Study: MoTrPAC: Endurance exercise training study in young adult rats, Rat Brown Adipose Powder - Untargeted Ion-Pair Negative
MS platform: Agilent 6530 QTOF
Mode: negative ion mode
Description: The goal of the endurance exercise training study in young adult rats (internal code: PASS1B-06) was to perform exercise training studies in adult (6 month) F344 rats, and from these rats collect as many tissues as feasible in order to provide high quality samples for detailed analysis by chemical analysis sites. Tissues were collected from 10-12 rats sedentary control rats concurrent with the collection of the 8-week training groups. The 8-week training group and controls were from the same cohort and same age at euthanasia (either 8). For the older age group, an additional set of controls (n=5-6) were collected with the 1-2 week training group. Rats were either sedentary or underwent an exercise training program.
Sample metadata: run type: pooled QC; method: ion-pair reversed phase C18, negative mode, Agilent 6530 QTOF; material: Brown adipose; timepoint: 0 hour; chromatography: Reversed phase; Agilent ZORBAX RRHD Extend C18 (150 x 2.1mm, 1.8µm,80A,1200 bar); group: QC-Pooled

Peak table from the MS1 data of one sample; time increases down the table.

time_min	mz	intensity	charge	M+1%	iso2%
7.35	420.017	6.2e3	-	-	-
7.35	968.147	4.0e3	-	-	-
7.35	522.965	2.8e3	-	-	-
7.35	990.131	2.7e3	-	-	-
7.35	1045.150	2.5e3	-	-	-
7.35	343.997	2.3e3	-	-	-
7.35	485.981	2.1e3	-	-	-
7.36	426.030	8.2e3	-	-	-
7.36	429.008	4.8e3	-	-	-
7.36	508.032	4.7e3	-	-	-
7.36	582.075	4.5e3	1	30	-
7.36	523.999	3.4e3	-	-	-
7.36	483.959	2.2e3	-	-	-
7.36	604.054	2.2e3	-	-	-
7.36	765.051	2.1e3	-	-	-
7.38	322.113	8.9e3	1	13	-
7.38	259.023	5.8e3	-	-	-
7.38	480.034	3.6e3	-	-	-
7.38	442.003	3.0e3	-	-	-
7.38	437.985	2.9e3	-	-	-
7.38	676.119	2.7e3	-	-	-
7.38	520.993	2.2e3	-	-	-
7.38	689.064	2.1e3	-	-	-
7.40	511.011	2.8e3	-	-	-
7.40	258.992	2.5e3	-	-	-
7.40	401.977	2.5e3	-	-	-
7.40	465.988	2.0e3	-	-	-
7.41	305.023	6.4e3	-	-	-
7.41	440.086	6.0e3	1	34	-
7.41	440.965	4.9e3	-	-	-
7.41	516.957	4.7e3	1	31	-
7.41	522.969	4.6e3	-	-	-
7.41	540.971	2.3e3	-	-	-
7.43	340.996	9.9e3	-	-	-
7.43	722.099	7.0e3	1	32	-
7.43	480.985	6.7e3	1	23	-
7.43	404.088	6.5e3	-	-	-
7.43	316.979	5.2e3	-	-	-
7.43	587.004	4.9e3	-	-	-
7.43	474.970	4.2e3	-	-	-
7.43	383.987	2.6e3	-	-	-
7.43	438.992	2.4e3	-	-	-
7.45	505.001	9.8e3	-	-	-
7.45	374.993	5.8e3	-	-	-
7.45	115.922	4.4e3	-	-	-
7.45	416.982	4.0e3	-	-	-
7.45	562.986	2.9e3	-	-	-
7.45	117.929	2.6e3	-	-	-
7.45	622.974	2.6e3	-	-	-
7.45	558.957	2.1e3	-	-	-
7.46	965.999	8.7e3	-	-	-
7.46	580.988	4.9e3	-	-	-
7.46	604.973	2.6e3	-	-	-
7.46	518.956	2.2e3	-	-	-
7.46	484.975	2.0e3	-	-	-
7.48	210.045	6.1e3	-	-	-
7.48	236.972	5.4e3	-	-	-
7.48	556.971	3.0e3	1	36	-
7.48	680.961	2.3e3	-	-	-
7.48	574.963	2.2e3	-	-	-
7.48	119.036	2.1e3	-	-	-
7.48	277.182	2.0e3	-	-	-
7.50	335.104	4.0e3	-	-	-
7.50	400.981	3.5e3	-	-	-
7.50	524.976	2.3e3	-	-	-
7.50	598.122	2.1e3	-	-	-
7.51	497.003	6.0e3	-	-	-
7.51	276.942	5.1e3	-	-	-
7.51	282.959	3.2e3	-	-	-
7.51	654.991	3.0e3	-	-	-
7.51	430.977	2.8e3	-	-	-
7.51	331.072	2.7e3	-	-	-
7.53	236.948	4.9e3	-	-	-
7.53	502.995	4.7e3	-	-	-
7.53	332.997	4.4e3	-	-	-
7.53	348.970	3.7e3	-	-	-
7.53	328.938	3.7e3	-	-	-
7.53	578.998	3.4e3	-	-	-
7.53	382.946	3.1e3	-	-	-
7.53	565.991	2.9e3	-	-	-
7.53	211.002	2.5e3	-	-	-
7.53	566.978	2.5e3	-	-	-
7.53	448.936	2.3e3	-	-	-
7.53	512.973	2.3e3	-	-	-
7.53	606.982	2.2e3	-	-	-
7.53	200.955	2.1e3	-	-	-
7.53	548.185	2.0e3	-	-	-
7.55	415.001	9.1e3	-	-	-
7.55	490.987	8.7e3	-	-	-
7.55	313.990	8.5e3	-	-	-
7.55	408.985	7.4e3	-	-	-
7.55	355.040	4.3e3	-	-	-
7.55	254.966	4.1e3	-	-	-
7.55	326.988	2.4e3	-	-	-
7.55	476.963	2.3e3	-	-	-
7.55	395.992	2.3e3	-	-	-
7.55	185.044	2.1e3	-	-	-
7.55	600.968	2.1e3	-	-	-
7.55	425.035	2.1e3	-	-	-
7.56	393.017	7.2e3	-	-	-
7.56	572.990	5.5e3	1	21	-
7.56	78.960	3.9e3	-	-	-
7.56	350.109	2.9e3	-	-	-
7.56	302.988	2.8e3	-	-	-
7.56	466.183	2.8e3	-	-	-
7.56	330.953	2.5e3	-	-	-
7.56	499.982	2.5e3	-	-	-
7.56	368.930	2.4e3	-	-	-
7.56	493.961	2.2e3	-	-	-
7.58	429.120	2.6e3	-	-	-
7.58	882.161	2.4e3	-	-	-
7.58	215.186	2.4e3	-	-	-
7.58	242.967	2.3e3	-	-	-
7.60	237.952	2.5e3	-	-	-
7.61	132.925	7.8e3	-	-	-
7.61	416.981	4.5e3	-	-	-
7.61	556.970	2.9e3	-	-	-
7.61	318.975	2.6e3	-	-	-
7.61	558.963	2.5e3	-	-	-
7.61	743.108	2.5e3	-	-	-
7.63	296.185	6.0e3	-	-	-
7.63	511.019	2.9e3	-	-	-
7.63	518.954	2.3e3	-	-	-
7.65	59.015	1.0e4	-	-	-
7.65	382.013	2.6e3	-	-	-
7.65	299.161	2.5e3	-	-	-
7.65	188.019	2.4e3	-	-	-
7.65	520.985	2.2e3	-	-	-
7.66	498.985	6.7e3	-	-	-
7.66	390.144	4.4e3	-	-	-
7.66	100.935	3.7e3	-	-	-
7.66	99.927	3.3e3	-	-	-
7.66	598.960	3.1e3	1	47	-
7.66	343.033	2.6e3	-	-	-
7.66	536.177	2.4e3	-	-	-
7.66	173.014	2.4e3	-	-	-
7.66	476.142	2.1e3	-	-	-
7.66	460.192	2.0e3	-	-	-
7.68	463.013	8.6e3	-	-	-
7.68	387.027	7.0e3	-	-	-
7.68	400.986	3.5e3	-	-	-
7.68	218.008	3.3e3	-	-	-
7.68	540.974	2.8e3	-	-	-
7.68	215.922	2.3e3	-	-	-
7.68	472.147	2.2e3	-	-	-
7.70	306.050	6.1e3	-	-	-
7.70	372.171	5.1e3	-	-	-
7.70	469.029	4.0e3	-	-	-
7.70	456.996	3.6e3	-	-	-
7.70	223.021	3.0e3	-	-	-
7.70	378.188	2.8e3	-	-	-
7.70	546.990	2.7e3	1	39	-
7.70	464.990	2.6e3	-	-	-
7.70	506.004	2.2e3	-	-	-
7.70	483.964	2.2e3	-	-	-
7.71	480.987	7.1e3	-	-	-
7.71	731.111	3.4e3	-	-	-
7.71	176.990	3.4e3	-	-	-
7.71	434.953	3.3e3	-	-	-
7.71	429.012	3.1e3	-	-	-
7.71	562.986	2.7e3	-	-	-
7.71	276.945	2.5e3	-	-	-
7.71	628.991	2.1e3	-	-	-
7.73	305.025	7.8e3	-	-	-
7.73	398.982	7.7e3	1	17	-
7.73	335.104	5.7e3	-	-	-
7.73	407.020	5.4e3	-	-	-
7.73	454.174	4.7e3	-	-	-
7.73	511.226	2.3e3	-	-	-
7.73	492.001	2.2e3	-	-	-
7.73	457.149	2.1e3	-	-	-
7.75	366.028	8.3e3	-	-	-
7.75	143.992	6.6e3	-	-	-
7.75	409.995	4.2e3	-	-	-
7.75	489.027	3.0e3	-	-	-
7.75	538.996	2.4e3	-	-	-
7.76	341.024	7.2e3	-	-	-
7.76	372.048	6.2e3	-	-	-
7.76	363.008	5.8e3	-	-	-
7.76	438.993	4.8e3	-	-	-
7.76	358.949	4.0e3	-	-	-
7.76	388.014	3.6e3	-	-	-
7.76	507.977	3.2e3	-	-	-
7.76	527.013	2.0e3	-	-	-
7.78	234.045	9.9e3	1	14	-
7.78	219.979	5.9e3	-	-	-
7.78	343.997	5.8e3	-	-	-
7.78	319.023	3.7e3	-	-	-
7.78	425.974	3.4e3	-	-	-
7.78	445.013	3.4e3	-	-	-
7.78	394.029	3.1e3	-	-	-
7.78	519.052	2.7e3	-	-	-
7.78	545.013	2.5e3	-	-	-
7.78	356.994	2.4e3	-	-	-
7.78	333.971	2.4e3	-	-	-
7.80	344.001	5.9e3	-	-	-
7.80	383.985	3.4e3	-	-	-
7.80	465.988	2.4e3	-	-	-
7.80	343.969	2.3e3	-	-	-
7.80	319.954	2.3e3	-	-	-
7.81	222.953	2.5e3	-	-	-
7.85	82.954	3.0e3	-	-	-
7.86	983.994	5.0e3	1	24	-
7.86	509.017	3.6e3	1	32	-
7.86	524.982	2.9e3	-	-	-
7.88	427.014	1.0e4	1	18	-
7.88	583.058	9.7e3	1	23	-
7.88	492.984	9.4e3	-	-	-
7.88	471.039	4.3e3	1	25	-
7.88	96.970	4.3e3	-	-	-
7.88	690.062	4.2e3	-	-	-
7.88	481.018	4.0e3	-	-	-
7.88	441.946	3.6e3	-	-	-
7.88	302.004	3.3e3	-	-	-
7.88	465.025	3.3e3	-	-	-
7.88	482.995	3.1e3	-	-	-
7.88	696.083	2.8e3	-	-	-
7.88	261.029	2.8e3	-	-	-
7.88	1116.007	2.6e3	-	-	-
7.88	789.004	2.6e3	-	-	-
7.88	442.985	2.5e3	1	33	-
7.88	103.041	2.5e3	-	-	-
7.88	525.043	2.3e3	-	-	-
7.88	545.989	2.1e3	-	-	-
7.90	78.960	6.8e3	-	-	-
7.90	438.970	6.7e3	1	15	-
7.90	748.007	6.6e3	1	27	15
7.90	503.000	6.0e3	1	31	-
7.90	762.118	5.8e3	1	38	-
7.90	691.031	5.1e3	-	-	-
7.90	553.047	4.4e3	1	24	-
7.90	505.976	4.1e3	1	27	-
7.90	280.023	4.0e3	-	-	-
7.90	1031.031	4.0e3	1	41	27
7.90	685.017	3.6e3	1	35	-
7.90	1086.152	3.5e3	1	53	-
7.90	769.991	3.4e3	1	39	-
7.90	528.019	3.0e3	-	-	-
7.90	483.994	2.8e3	-	-	-
7.90	1004.073	2.7e3	-	-	-
7.90	547.024	2.5e3	-	-	-
7.90	504.942	2.5e3	-	-	-
7.90	388.082	2.4e3	-	-	-
7.90	768.974	2.4e3	-	-	-
7.90	520.972	2.3e3	-	-	-
7.90	842.056	2.2e3	2	59	-
7.90	828.053	2.1e3	-	-	-
7.90	1014.098	2.0e3	-	-	-
7.91	1009.047	7.7e3	1	47	16
7.91	1100.042	4.4e3	1	43	-
7.91	1094.024	3.5e3	1	42	26
7.91	661.081	3.3e3	-	-	-
7.91	745.031	2.7e3	1	34	-
7.91	508.951	2.6e3	1	35	-
7.91	523.953	2.3e3	-	-	-
7.91	511.993	2.1e3	-	-	-
7.91	514.966	2.0e3	-	-	-
7.93	486.968	7.3e3	1	14	-
7.93	839.005	5.0e3	1	26	-
7.93	832.985	4.1e3	1	23	-
7.93	767.023	3.1e3	-	-	-
7.93	211.001	3.0e3	-	-	-
7.93	527.960	2.1e3	-	-	-
7.93	917.961	2.1e3	-	-	-
7.95	577.962	2.9e3	-	-	-
7.95	161.914	2.0e3	-	-	-
7.95	923.978	2.0e3	-	-	-
8.00	1019.049	5.3e3	1	44	20
8.00	1041.030	4.3e3	-	-	-
8.00	298.986	3.3e3	-	-	-
8.00	708.019	3.2e3	-	-	-
8.01	1034.061	5.9e3	1	45	16
8.01	1087.020	4.4e3	-	-	-
8.01	447.950	4.1e3	-	-	-
8.01	1056.041	4.0e3	-	-	-
8.01	78.954	3.4e3	-	-	-
8.01	980.949	3.2e3	-	-	-
8.01	450.993	2.5e3	-	-	-
8.03	446.934	9.2e3	-	-	-
8.03	368.996	8.2e3	-	-	-
8.03	444.981	7.0e3	-	-	-
8.03	748.031	4.8e3	-	-	-
8.03	795.975	3.6e3	-	-	-
8.03	1077.069	3.0e3	-	-	-
8.03	1069.060	2.8e3	1	35	44
8.03	234.960	2.8e3	-	-	-
8.03	141.007	2.7e3	-	-	-
8.03	1065.578	2.7e3	1	42	-
8.03	607.028	2.7e3	-	-	-
8.03	516.960	2.6e3	-	-	-
8.03	1124.011	2.5e3	-	-	-
8.03	825.992	2.3e3	-	-	-
8.03	754.008	2.2e3	-	-	-
8.03	510.945	2.2e3	-	-	-
8.03	1058.571	2.2e3	-	-	-
8.03	1049.072	2.0e3	1	41	-
8.05	384.006	9.6e3	1	17	-
8.05	1117.040	8.4e3	1	46	17
8.05	817.000	7.3e3	1	39	15
8.05	1110.070	5.9e3	-	-	-
8.05	810.984	4.5e3	-	-	-
8.05	407.015	4.3e3	-	-	-
8.05	459.988	4.2e3	-	-	-
8.05	832.010	4.2e3	-	-	-
8.05	801.990	4.0e3	1	36	-
8.05	461.944	3.9e3	-	-	-
8.05	1111.048	3.3e3	-	-	-
8.05	1132.049	2.7e3	-	-	-
8.05	531.969	2.7e3	1	32	-
8.05	902.556	2.6e3	-	-	-
8.05	453.969	2.5e3	-	-	-
8.05	143.982	2.4e3	-	-	-
8.05	1084.067	2.0e3	2	89	-
8.06	983.926	5.4e3	-	-	-
8.13	299.006	3.6e3	-	-	-
8.14	214.181	3.5e3	1	20	-
8.16	301.980	2.1e3	-	-	-
8.18	456.155	2.4e3	-	-	-
8.19	161.914	5.3e3	1	15	-
8.21	225.927	4.7e3	-	-	-
8.23	219.978	3.3e3	-	-	-
8.33	296.082	8.9e3	1	11	-
8.33	356.104	8.8e3	1	18	8
8.33	372.047	5.1e3	-	-	-
8.33	359.078	3.6e3	-	-	-
8.33	59.014	3.1e3	-	-	-
8.34	366.027	4.5e3	-	-	-
8.41	381.009	3.4e3	-	-	-
8.43	141.017	2.8e3	-	-	-
8.44	859.218	5.2e3	1	45	12
8.46	116.929	3.0e3	-	-	-
8.46	222.952	3.0e3	-	-	-
8.46	321.050	2.4e3	-	-	-
8.46	243.900	2.1e3	-	-	-
8.46	611.143	2.1e3	-	-	-
8.46	383.983	2.0e3	-	-	-
8.51	432.037	1.0e4	1	29	-
8.51	504.045	9.0e3	1	19	-
8.51	509.995	5.3e3	1	21	-
8.51	670.094	4.6e3	1	25	-
8.51	526.027	3.5e3	-	-	-
8.51	816.044	3.3e3	-	-	-
8.51	795.063	3.2e3	-	-	-
8.51	96.970	2.7e3	-	-	-
8.53	1054.200	7.3e3	-	-	-
8.53	360.074	7.0e3	-	-	-
8.53	791.087	6.6e3	1	35	-
8.53	78.960	6.6e3	-	-	-
8.53	368.038	6.0e3	1	22	-
8.53	443.986	5.5e3	-	-	-
8.53	1096.102	4.5e3	1	53	52
8.53	507.020	4.5e3	1	20	-
8.53	211.002	3.9e3	-	-	-
8.53	1070.154	3.9e3	2	81	-
8.53	899.625	3.0e3	2	66	-
8.53	731.080	2.7e3	1	40	-
8.53	896.617	2.7e3	2	84	-
8.53	63.455	2.5e3	-	-	-
8.53	461.000	2.5e3	-	-	-
8.53	59.802	2.4e3	-	-	-
8.53	463.994	2.3e3	-	-	-
8.53	88.041	2.2e3	-	-	-
8.53	61.856	2.0e3	-	-	-
8.54	793.045	8.1e3	-	-	-
8.54	300.107	7.1e3	1	11	-
8.54	1062.666	7.0e3	1	20	-
8.54	730.119	5.2e3	-	-	-
8.54	1073.155	4.4e3	2	80	-
8.54	1081.145	3.8e3	1	43	-
8.54	606.086	3.8e3	1	34	-
8.54	1059.157	3.7e3	2	90	-
8.54	59.959	3.6e3	-	-	-
8.54	1140.106	3.6e3	1	55	45
8.54	580.185	3.6e3	-	-	-
8.54	888.634	3.2e3	2	79	-
8.54	316.074	3.0e3	-	-	-
8.54	885.623	2.7e3	2	91	-
8.54	666.110	2.7e3	-	-	-
8.54	61.697	2.3e3	-	-	-
8.54	60.117	2.2e3	-	-	-
8.54	663.135	2.2e3	-	-	-
8.54	376.094	2.2e3	-	-	-
8.54	61.064	2.2e3	-	-	-
8.56	794.060	8.6e3	-	-	-
8.56	1077.182	8.3e3	-	-	-
8.56	1163.103	4.8e3	1	39	-
8.56	459.197	4.3e3	-	-	-
8.56	737.084	3.8e3	-	-	-
8.56	1100.120	3.1e3	1	57	-
8.56	729.112	2.9e3	-	-	-
8.56	812.036	2.5e3	-	-	-
8.56	1162.089	2.5e3	-	-	-
8.56	464.973	2.3e3	-	-	-
8.56	778.096	2.2e3	-	-	-
8.56	1076.176	2.0e3	-	-	-
8.58	672.168	7.3e3	1	26	-
8.58	450.041	5.6e3	-	-	-
8.58	461.998	5.5e3	-	-	-
8.58	815.028	3.8e3	-	-	-
8.58	274.023	2.1e3	-	-	-
